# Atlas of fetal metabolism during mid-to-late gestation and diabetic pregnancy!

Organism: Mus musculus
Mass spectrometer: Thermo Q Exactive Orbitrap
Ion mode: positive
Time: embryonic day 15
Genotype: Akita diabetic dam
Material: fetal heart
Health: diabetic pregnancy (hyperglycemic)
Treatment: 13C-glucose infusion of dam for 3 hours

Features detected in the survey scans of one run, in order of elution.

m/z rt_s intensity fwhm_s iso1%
324.059 551 6.7e4 27 -
335.074 551 6.3e4 17 -
299.970 551 5.6e4 17 -
248.077 551 3.4e4 13 -
304.079 551 3.2e4 23 -
543.075 551 3.0e4 17 -
401.918 551 2.9e4 13 -
294.082 551 2.5e4 17 -
120.967 551 2.0e4 36 -
473.904 551 1.9e4 13 -
253.009 551 1.8e4 23 -
457.926 551 1.7e4 13 -
381.944 551 1.5e4 17 -
410.123 551 1.2e4 13 -
321.129 551 1.1e4 20 -
104.110 554 1.1e5 20 -
402.056 554 1.0e5 23 15
104.136 554 7.9e4 17 -
104.097 554 7.4e4 27 -
338.086 554 4.8e4 33 -
261.985 554 4.6e4 17 -
379.936 554 4.5e4 17 -
459.902 554 4.5e4 13 -
104.112 554 3.8e4 17 -
424.038 554 3.6e4 20 -
148.097 554 2.3e4 30 -
530.151 554 2.2e4 13 -
359.962 554 1.9e4 17 -
212.032 554 1.7e4 13 -
263.053 554 1.7e4 13 -
499.895 554 1.6e4 17 -
479.921 554 1.5e4 13 -
104.111 558 1.4e5 20 -
104.117 558 6.8e4 13 -
105.105 558 6.6e4 23 -
256.928 558 4.8e4 30 -
106.112 558 3.8e4 20 -
105.114 558 3.5e4 20 -
109.029 558 3.0e4 17 -
207.006 558 3.0e4 20 -
